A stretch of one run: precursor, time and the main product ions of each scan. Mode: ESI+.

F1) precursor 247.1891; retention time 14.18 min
strong (>30%): 124.107
medium (5-30%): 148.111 165.140 189.142 125.110 107.078 146.116
weak (<5%): 145.117 190.134 150.126

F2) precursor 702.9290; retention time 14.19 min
strong (>30%): 226.989
medium (5-30%): 158.990 362.987 430.985
weak (<5%): 294.989

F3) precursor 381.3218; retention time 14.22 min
strong (>30%): 336.285 291.221 234.153
medium (5-30%): 279.215 225.197 337.285 126.113 236.170 112.096 292.223

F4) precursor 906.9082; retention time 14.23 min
strong (>30%): 226.988 430.983 362.985
medium (5-30%): 566.980 158.989 498.983 311.059 294.990 216.964 398.087

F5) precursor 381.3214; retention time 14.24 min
strong (>30%): 336.285 291.219 234.151
medium (5-30%): 126.111 236.167 337.289 279.218 112.094 292.221 225.195

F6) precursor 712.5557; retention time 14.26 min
strong (>30%): 164.035 575.601 549.579 571.566 120.985 669.559
medium (5-30%): 572.565 550.577 413.275 237.259

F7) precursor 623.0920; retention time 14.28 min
strong (>30%): 540.097 478.067 558.108
medium (5-30%): 394.033 476.071 456.062 332.011 416.036 541.093 374.029

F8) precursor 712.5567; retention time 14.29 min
strong (>30%): 575.598 571.564 164.034 669.555 549.585 572.562
medium (5-30%): 550.578 670.556 120.985 573.567

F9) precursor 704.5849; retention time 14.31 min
strong (>30%): 563.597 564.597
medium (5-30%): 565.592 294.331 325.331 95.100 313.321
weak (<5%): 239.274 135.139 221.259

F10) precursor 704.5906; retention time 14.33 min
strong (>30%): 563.595
medium (5-30%): 564.601 565.608 239.278 294.324 325.324 313.325 212.196
weak (<5%): 282.324 137.160

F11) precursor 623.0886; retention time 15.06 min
strong (>30%): 540.096 478.068 558.107
medium (5-30%): 394.036 476.072 456.063 414.046 541.100 416.043 332.010

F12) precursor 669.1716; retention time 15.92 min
strong (>30%): 622.136
medium (5-30%): 152.076 120.099 623.134 278.142 112.065 177.027 485.240 391.278 558.065

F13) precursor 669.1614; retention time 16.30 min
strong (>30%): 622.129
medium (5-30%): 112.066 152.082 540.091 518.167 663.665 315.187 500.195 507.098 130.939

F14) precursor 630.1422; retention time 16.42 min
strong (>30%): 112.069
medium (5-30%): 306.105 177.018 95.031 132.127 307.086 116.091 240.140 583.304 478.026

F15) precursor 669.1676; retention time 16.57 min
strong (>30%): 622.132
medium (5-30%): 152.079 623.146 347.089 139.110 444.095 97.046 574.608 496.884 287.992

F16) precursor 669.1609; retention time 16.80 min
strong (>30%): 622.131
medium (5-30%): 152.082 623.138 153.086 112.069 136.084 622.072 666.386
weak (<5%): 227.136 353.893

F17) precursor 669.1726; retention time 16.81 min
strong (>30%): 622.130
medium (5-30%): 152.083 540.109 623.125 624.142 112.067 136.086 344.008 474.268 558.145

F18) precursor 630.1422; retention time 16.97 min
strong (>30%): 112.069
medium (5-30%): 227.105 306.113 113.073 226.126 177.017 195.046 143.050 446.176 515.201

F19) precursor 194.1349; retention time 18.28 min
strong (>30%): 135.065 107.067
medium (5-30%): 171.042 136.066
weak (<5%): 153.030 167.082 135.869

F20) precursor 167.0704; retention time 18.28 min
strong (>30%): 151.049 133.035
medium (5-30%): 149.070 152.050 134.038 115.021 116.016 153.045 104.030 150.076

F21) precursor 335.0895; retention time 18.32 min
strong (>30%): 152.084 112.069
medium (5-30%): 125.127 149.087 223.183 177.018 110.051 95.037 110.112 150.089

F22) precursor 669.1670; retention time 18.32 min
strong (>30%): 622.133
medium (5-30%): 152.082 112.070 623.125 540.093 342.161 371.230 591.282 235.120 332.013

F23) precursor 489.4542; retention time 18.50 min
strong (>30%): 444.426 445.425
medium (5-30%): 446.424 168.087 444.368 259.089 100.054 171.055 300.980 377.158

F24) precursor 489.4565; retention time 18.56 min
strong (>30%): 444.423 445.426
medium (5-30%): 446.419 426.414 369.333 137.082 215.152 199.138 230.084 227.112

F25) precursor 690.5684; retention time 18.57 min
strong (>30%): 549.583 550.578
medium (5-30%): 622.133 132.134 239.272 361.139 551.578 552.595 286.173 236.134

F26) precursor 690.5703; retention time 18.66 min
strong (>30%): 549.578 550.582
medium (5-30%): 551.589 221.264 280.309 239.280 311.338 552.603 149.159 312.312

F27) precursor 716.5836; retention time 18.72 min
strong (>30%): 575.597 577.617 576.601
medium (5-30%): 578.617 121.119 714.540 339.194 107.102 308.338 97.114

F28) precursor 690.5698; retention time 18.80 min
strong (>30%): 549.579 550.581 551.587
medium (5-30%): 280.305 237.262
weak (<5%): 109.121 239.272 436.366 550.522 135.135

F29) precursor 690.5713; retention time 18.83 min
strong (>30%): 549.581 550.585
medium (5-30%): 551.588 121.123 280.306 237.264 135.139
weak (<5%): 239.273 153.152 220.250

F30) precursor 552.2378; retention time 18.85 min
strong (>30%): 281.985 283.994 299.989 550.281 164.073 148.075 280.980 297.988 136.928
medium (5-30%): 279.981

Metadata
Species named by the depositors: Colostethus panamansis
Instrument: maXis
Study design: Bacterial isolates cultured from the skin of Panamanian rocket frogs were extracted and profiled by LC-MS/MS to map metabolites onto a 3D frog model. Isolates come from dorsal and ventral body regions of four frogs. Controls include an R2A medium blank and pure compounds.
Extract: ethyl acetate
Medium: R2A broth
Setting: dorsal skin
Dataset: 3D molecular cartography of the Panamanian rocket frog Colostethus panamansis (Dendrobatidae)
